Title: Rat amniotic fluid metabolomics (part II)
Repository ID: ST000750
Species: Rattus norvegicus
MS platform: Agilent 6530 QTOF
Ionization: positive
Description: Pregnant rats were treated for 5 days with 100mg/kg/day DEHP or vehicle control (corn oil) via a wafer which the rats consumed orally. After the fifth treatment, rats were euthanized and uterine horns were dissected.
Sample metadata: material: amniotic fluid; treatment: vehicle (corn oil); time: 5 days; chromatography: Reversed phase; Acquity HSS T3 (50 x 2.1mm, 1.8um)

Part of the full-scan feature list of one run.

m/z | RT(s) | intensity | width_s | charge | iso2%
430.379 | 1471 | 2.0e4 | 4 | 1 | 11
452.364 | 1471 | 2.3e4 | 4 | 1 | 7
429.373 | 1471 | 1.9e4 | 4 | - | -
393.742 | 1472 | 9.5e3 | 4 | 2 | -
497.397 | 1472 | 1.0e4 | 4 | 1 | -
385.282 | 1474 | 1.2e4 | 6 | 2 | -
753.590 | 1475 | 3.6e4 | 4 | 1 | 14
731.608 | 1476 | 3.5e4 | 4 | 1 | 14
806.567 | 1476 | 1.2e4 | 6 | 1 | -
562.518 | 1477 | 1.3e4 | 3 | 1 | 10
369.353 | 1477 | 5.0e4 | 4 | 1 | 5
799.678 | 1477 | 9.9e3 | 40 | 1 | 17
724.529 | 1477 | 9.7e3 | 4 | 1 | 18
827.710 | 1478 | 2.4e4 | 18 | 1 | 20
796.624 | 1478 | 1.1e4 | 4 | - | -
734.570 | 1480 | 3.8e4 | 6 | 1 | 13
756.552 | 1481 | 9.6e4 | 4 | 1 | 11
386.762 | 1482 | 2.4e4 | 5 | 2 | -
782.569 | 1489 | 1.3e5 | 5 | 1 | 12
760.587 | 1489 | 5.5e4 | 5 | 1 | 15
399.771 | 1489 | 5.2e4 | 6 | 2 | -
850.557 | 1489 | 9.9e3 | 5 | 1 | -
840.531 | 1489 | 8.9e3 | 5 | 1 | 45
832.583 | 1500 | 7.2e4 | 5 | 1 | 16
810.600 | 1500 | 3.7e4 | 6 | 1 | 15
424.778 | 1501 | 2.9e4 | 6 | 2 | -
127.963 | 1502 | 1.0e4 | 9 | - | -
778.618 | 1502 | 1.5e4 | 4 | 1 | 14
808.583 | 1504 | 3.3e4 | 5 | 1 | -
412.778 | 1505 | 2.3e4 | 6 | 2 | -
786.602 | 1505 | 2.0e4 | 6 | 1 | 15
127.957 | 1512 | 9.3e3 | 17 | - | -
663.497 | 1516 | 1.4e4 | 5 | 1 | 13
695.574 | 1518 | 4.1e4 | 74 | 1 | -
639.496 | 1521 | 1.4e4 | 5 | 1 | 12
708.512 | 1523 | 1.9e4 | 5 | 1 | 14
736.543 | 1523 | 1.2e4 | 5 | 1 | 18
663.458 | 1523 | 8.6e3 | 4 | 1 | 19
685.437 | 1523 | 9.1e4 | 5 | 1 | 12
589.482 | 1528 | 1.3e4 | 5 | 1 | 10
127.956 | 1533 | 9.3e3 | 6 | - | -
127.956 | 1538 | 9.1e3 | 8 | - | -
788.617 | 1538 | 1.0e4 | 6 | 1 | 16
413.786 | 1539 | 1.0e4 | 7 | 2 | -
639.497 | 1541 | 2.8e4 | 6 | 1 | 12
425.311 | 1543 | 1.5e4 | 7 | 2 | -
811.665 | 1543 | 1.2e4 | 7 | 1 | 17
689.514 | 1545 | 8.9e3 | 6 | 1 | -
615.497 | 1547 | 3.6e4 | 6 | 1 | 10
127.957 | 1549 | 9.8e3 | 8 | - | -
665.513 | 1555 | 1.9e4 | 6 | 1 | 16
806.649 | 1557 | 1.0e4 | 6 | 1 | 19
641.513 | 1561 | 3.1e4 | 6 | 1 | 12
127.962 | 1562 | 1.0e4 | 7 | - | -
904.745 | 1563 | 3.6e4 | 74 | - | -
832.664 | 1564 | 1.0e4 | 6 | 1 | 19
905.748 | 1567 | 1.2e4 | 75 | 1 | -
127.957 | 1567 | 9.7e3 | 32 | - | -
903.742 | 1569 | 5.8e4 | 71 | - | -
591.497 | 1578 | 2.5e4 | 6 | 1 | 9
787.670 | 1582 | 9.6e3 | 7 | - | -
413.312 | 1582 | 1.4e4 | 7 | 2 | -
426.320 | 1590 | 2.4e4 | 8 | 2 | -
813.686 | 1590 | 1.5e4 | 9 | 1 | 19
835.669 | 1590 | 1.1e4 | 5 | 1 | 17
617.514 | 1594 | 5.6e4 | 6 | 1 | 9
823.679 | 1603 | 1.2e4 | 49 | - | -
643.528 | 1612 | 4.5e4 | 8 | 1 | 12
667.528 | 1614 | 3.4e4 | 7 | 1 | 14
127.964 | 1614 | 9.7e3 | 8 | - | -
127.964 | 1625 | 9.1e3 | 8 | - | -
127.956 | 1629 | 9.1e3 | 7 | - | -
834.678 | 1632 | 1.1e4 | 7 | 1 | 16
127.964 | 1635 | 9.0e3 | 4 | - | -
127.956 | 1639 | 9.0e3 | 88 | - | -
875.712 | 1651 | 1.3e4 | 86 | - | -
670.606 | 1652 | 1.2e4 | 8 | 1 | 14
901.726 | 1658 | 1.3e4 | 62 | - | -
427.327 | 1669 | 9.2e3 | 11 | 2 | -
127.966 | 1681 | 8.8e3 | 8 | - | -
879.742 | 1692 | 9.3e4 | 87 | 1 | -
881.748 | 1703 | 1.8e4 | 88 | - | -
693.558 | 1706 | 1.1e4 | 65 | 1 | -
825.694 | 1717 | 9.7e3 | 52 | - | -
853.726 | 1731 | 2.3e4 | 73 | - | -
854.729 | 1734 | 1.4e4 | 70 | - | -
672.628 | 1755 | 1.0e4 | 9 | 1 | 14
127.956 | 1756 | 8.5e3 | 33 | - | -
